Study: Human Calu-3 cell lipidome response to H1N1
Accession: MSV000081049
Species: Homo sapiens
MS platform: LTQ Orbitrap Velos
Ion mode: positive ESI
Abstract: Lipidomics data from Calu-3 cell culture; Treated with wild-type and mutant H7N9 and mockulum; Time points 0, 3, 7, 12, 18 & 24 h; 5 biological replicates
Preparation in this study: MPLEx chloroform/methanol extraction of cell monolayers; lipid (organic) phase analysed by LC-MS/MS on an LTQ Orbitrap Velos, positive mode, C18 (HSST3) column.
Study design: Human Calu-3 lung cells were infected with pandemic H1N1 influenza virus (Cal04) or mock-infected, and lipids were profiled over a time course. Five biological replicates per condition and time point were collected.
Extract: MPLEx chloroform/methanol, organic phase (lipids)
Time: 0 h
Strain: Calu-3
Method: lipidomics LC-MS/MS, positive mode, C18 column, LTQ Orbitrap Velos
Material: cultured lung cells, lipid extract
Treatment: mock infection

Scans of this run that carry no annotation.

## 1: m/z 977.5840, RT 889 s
BEGIN PEAKS
265.082 | 0.105
321.164 | 0.264
322.192 | 0.090
375.304 | 0.128
376.167 | 0.681
377.220 | 0.237
378.136 | 0.281
431.163 | 0.133
432.259 | 0.444
433.373 | 0.385
434.221 | 0.408
470.275 | 0.106
483.199 | 0.097
487.324 | 0.094
488.347 | 0.906
489.378 | 1.000
490.313 | 0.565
491.309 | 0.326
549.334 | 0.101
630.461 | 0.087
797.440 | 0.086
897.477 | 0.095
917.729 | 0.140
921.448 | 0.085
940.246 | 0.102
948.998 | 0.095
956.445 | 0.109
959.620 | 0.257
END PEAKS

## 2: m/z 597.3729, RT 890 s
BEGIN PEAKS
206.093 | 0.049
227.244 | 0.236
279.062 | 0.038
313.135 | 0.675
335.103 | 0.066
337.203 | 0.160
363.074 | 0.121
390.150 | 0.067
391.046 | 0.146
409.437 | 0.076
433.269 | 0.101
486.281 | 0.098
488.478 | 0.078
541.268 | 0.609
542.301 | 0.089
553.465 | 0.092
554.498 | 0.168
565.492 | 0.118
566.385 | 0.079
567.336 | 0.409
568.133 | 0.054
579.302 | 0.310
580.509 | 0.100
597.374 | 1.000
END PEAKS

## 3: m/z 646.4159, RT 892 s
BEGIN PEAKS
142.068 | 0.106
160.070 | 0.326
229.048 | 0.054
232.992 | 0.138
270.086 | 0.052
283.008 | 0.240
283.916 | 0.073
357.298 | 0.060
366.011 | 0.060
433.093 | 0.177
445.013 | 0.101
465.316 | 0.188
466.289 | 0.868
492.477 | 0.086
499.517 | 0.119
549.245 | 0.256
550.084 | 0.172
554.440 | 0.157
586.445 | 0.243
588.373 | 0.103
600.715 | 0.050
601.324 | 0.152
602.692 | 0.140
603.301 | 0.120
616.363 | 0.152
628.492 | 1.000
629.476 | 0.287
638.110 | 0.258
END PEAKS

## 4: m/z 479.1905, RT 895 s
BEGIN PEAKS
367.081 | 0.052
423.120 | 1.000
447.183 | 0.184
END PEAKS

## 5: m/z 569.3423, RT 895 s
BEGIN PEAKS
457.156 | 0.191
475.166 | 0.445
510.276 | 0.099
511.278 | 0.568
513.217 | 0.820
527.269 | 0.050
531.227 | 1.000
563.289 | 0.052
END PEAKS

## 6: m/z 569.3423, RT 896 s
BEGIN PEAKS
457.238 | 0.071
509.309 | 0.067
510.329 | 0.081
511.327 | 0.228
513.255 | 1.000
514.355 | 0.116
END PEAKS

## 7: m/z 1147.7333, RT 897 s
BEGIN PEAKS
573.080 | 0.320
800.234 | 0.217
807.686 | 0.576
813.484 | 0.087
900.466 | 0.338
1001.403 | 0.633
1018.632 | 0.096
1066.779 | 0.352
1101.133 | 0.364
1103.768 | 0.170
1107.260 | 0.287
1113.846 | 0.290
1114.627 | 0.353
1117.495 | 0.338
1129.583 | 1.000
1130.654 | 0.302
1132.922 | 0.629
1135.554 | 0.339
1137.208 | 0.206
1145.253 | 0.175
END PEAKS

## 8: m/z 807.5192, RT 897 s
BEGIN PEAKS
92.100 | 0.063
106.875 | 0.078
107.107 | 0.075
112.897 | 0.076
130.047 | 0.069
321.220 | 0.128
339.234 | 0.577
417.888 | 0.079
549.997 | 0.084
559.290 | 0.088
643.011 | 0.092
695.379 | 0.359
721.187 | 0.076
751.444 | 1.000
769.440 | 0.087
END PEAKS

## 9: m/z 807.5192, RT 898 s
BEGIN PEAKS
509.498 | 0.070
531.540 | 0.070
633.573 | 0.043
639.445 | 0.050
643.302 | 0.050
686.763 | 0.040
695.502 | 0.078
703.629 | 0.077
717.417 | 0.042
718.435 | 0.046
720.699 | 0.048
735.262 | 0.061
746.534 | 0.083
747.168 | 0.063
751.618 | 1.000
777.717 | 0.046
789.336 | 0.142
790.781 | 0.046
END PEAKS

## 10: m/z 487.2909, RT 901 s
BEGIN PEAKS
319.105 | 0.180
375.166 | 1.000
431.228 | 0.142
END PEAKS

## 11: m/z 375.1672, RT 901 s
BEGIN PEAKS
263.043 | 0.456
319.105 | 1.000
375.167 | 0.562
END PEAKS

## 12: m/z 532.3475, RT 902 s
BEGIN PEAKS
375.167 | 0.498
376.170 | 1.000
431.228 | 0.269
432.231 | 0.996
488.293 | 0.411
END PEAKS

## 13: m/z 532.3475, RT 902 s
BEGIN PEAKS
431.274 | 0.086
432.270 | 0.203
487.331 | 0.193
488.309 | 1.000
488.986 | 0.048
END PEAKS

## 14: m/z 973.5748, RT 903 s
BEGIN PEAKS
319.054 | 0.093
375.136 | 0.523
431.238 | 0.425
487.285 | 1.000
END PEAKS

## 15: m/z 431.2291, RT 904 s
BEGIN PEAKS
98.983 | 0.102
263.043 | 0.162
319.105 | 0.797
375.167 | 1.000
END PEAKS

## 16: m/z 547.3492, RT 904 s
BEGIN PEAKS
107.116 | 0.176
151.980 | 0.190
180.931 | 0.234
200.006 | 0.158
207.110 | 0.162
242.270 | 0.211
267.096 | 0.188
304.212 | 0.173
319.099 | 0.237
321.049 | 0.168
330.821 | 0.201
375.158 | 1.000
432.945 | 0.202
434.926 | 0.187
487.855 | 0.217
END PEAKS

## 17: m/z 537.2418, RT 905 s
BEGIN PEAKS
255.277 | 0.100
279.034 | 0.123
313.332 | 0.603
365.140 | 0.642
369.212 | 0.249
421.225 | 0.079
425.107 | 0.157
479.989 | 0.460
491.260 | 0.257
519.485 | 1.000
520.329 | 0.156
526.554 | 0.071
END PEAKS

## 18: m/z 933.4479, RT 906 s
BEGIN PEAKS
95.976 | 0.050
101.088 | 0.054
116.107 | 0.050
151.196 | 0.050
161.034 | 0.413
179.043 | 0.149
212.162 | 0.052
259.009 | 0.155
277.310 | 0.044
319.097 | 0.092
335.040 | 0.396
336.068 | 0.047
373.098 | 0.042
375.167 | 0.983
386.320 | 0.060
391.101 | 1.000
399.366 | 0.047
431.225 | 0.427
447.162 | 0.844
487.292 | 0.063
623.218 | 0.051
641.505 | 0.047
811.049 | 0.045
END PEAKS

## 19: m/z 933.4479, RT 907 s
BEGIN PEAKS
375.167 | 0.168
391.094 | 0.204
431.179 | 0.179
447.143 | 1.000
487.240 | 0.352
END PEAKS

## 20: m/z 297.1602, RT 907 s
BEGIN PEAKS
91.053 | 1.000
129.068 | 0.134
167.083 | 0.109
181.099 | 0.228
193.098 | 0.419
205.098 | 0.513
219.114 | 0.310
297.160 | 0.060
END PEAKS

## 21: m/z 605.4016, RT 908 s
BEGIN PEAKS
95.084 | 1.000
97.100 | 0.615
109.100 | 0.752
111.115 | 0.269
118.085 | 0.314
121.100 | 0.348
123.115 | 0.400
125.131 | 0.115
135.115 | 0.277
137.131 | 0.199
149.130 | 0.201
155.007 | 0.336
165.163 | 0.168
247.237 | 0.162
265.249 | 0.571
267.265 | 0.195
271.238 | 0.145
289.249 | 0.494
319.676 | 0.116
340.316 | 0.106
363.281 | 0.189
375.149 | 0.234
411.507 | 0.110
431.222 | 0.166
549.167 | 0.206
563.214 | 0.237
580.414 | 0.125
605.398 | 0.117
END PEAKS

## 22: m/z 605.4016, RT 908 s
BEGIN PEAKS
123.051 | 0.166
193.170 | 0.083
247.294 | 0.155
263.054 | 0.106
265.196 | 0.877
267.135 | 0.283
271.195 | 0.209
285.240 | 0.083
289.267 | 0.151
320.923 | 0.310
323.318 | 0.219
363.151 | 0.149
488.465 | 0.087
489.506 | 0.089
493.419 | 0.083
529.244 | 0.114
530.104 | 0.118
531.606 | 0.123
545.231 | 0.371
546.311 | 0.243
547.369 | 1.000
549.187 | 0.688
551.545 | 0.092
562.508 | 0.303
577.448 | 0.130
578.391 | 0.226
587.446 | 0.286
588.419 | 0.174
END PEAKS

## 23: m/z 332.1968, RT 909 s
BEGIN PEAKS
91.053 | 0.274
119.084 | 0.600
136.110 | 0.149
166.984 | 0.066
168.097 | 0.051
186.889 | 0.060
203.861 | 0.048
217.877 | 0.041
240.264 | 0.253
248.067 | 0.047
248.197 | 0.435
277.211 | 0.050
290.243 | 1.000
308.724 | 0.043
END PEAKS

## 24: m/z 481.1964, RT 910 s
BEGIN PEAKS
161.034 | 0.061
162.038 | 0.026
163.049 | 0.170
164.053 | 0.065
165.055 | 0.032
179.044 | 0.165
180.048 | 0.076
181.049 | 0.034
193.059 | 0.240
194.063 | 0.142
195.064 | 0.068
245.090 | 0.027
368.068 | 0.024
369.072 | 0.034
423.127 | 0.061
424.130 | 0.313
425.133 | 0.506
448.165 | 0.028
449.168 | 0.064
481.195 | 1.000
END PEAKS

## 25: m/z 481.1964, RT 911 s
BEGIN PEAKS
423.221 | 0.144
424.106 | 0.459
425.152 | 1.000
448.250 | 0.070
449.274 | 0.100
463.262 | 0.071
END PEAKS

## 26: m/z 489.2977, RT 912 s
BEGIN PEAKS
320.108 | 0.115
321.111 | 0.142
375.166 | 0.142
376.170 | 0.635
377.173 | 1.000
432.230 | 0.046
433.235 | 0.209
END PEAKS

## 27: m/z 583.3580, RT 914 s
BEGIN PEAKS
473.363 | 0.056
482.242 | 0.112
487.297 | 0.067
522.973 | 0.045
525.261 | 1.000
549.266 | 0.046
551.366 | 0.041
565.286 | 0.396
566.411 | 0.130
END PEAKS

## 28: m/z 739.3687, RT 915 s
BEGIN PEAKS
253.181 | 0.237
361.313 | 0.324
389.349 | 0.304
487.169 | 0.236
509.273 | 0.238
520.550 | 0.208
531.333 | 0.196
535.292 | 0.231
545.456 | 0.593
577.478 | 0.228
592.288 | 0.344
620.947 | 0.243
641.791 | 0.441
653.165 | 0.263
658.799 | 0.221
659.638 | 0.328
662.550 | 0.259
665.060 | 0.209
679.378 | 1.000
682.592 | 0.219
687.457 | 0.459
693.406 | 0.261
694.811 | 0.404
696.404 | 0.230
697.066 | 0.214
704.405 | 0.203
720.378 | 0.335
721.343 | 0.830
END PEAKS

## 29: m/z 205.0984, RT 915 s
BEGIN PEAKS
135.138 | 0.092
145.117 | 0.253
149.125 | 0.057
163.207 | 0.071
164.205 | 0.048
200.054 | 0.367
201.005 | 0.141
202.140 | 1.000
203.239 | 0.154
END PEAKS

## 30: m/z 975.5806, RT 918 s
BEGIN PEAKS
319.104 | 0.119
320.108 | 0.116
375.166 | 0.907
376.170 | 1.000
377.173 | 0.282
431.228 | 0.286
432.231 | 0.395
433.235 | 0.160
END PEAKS
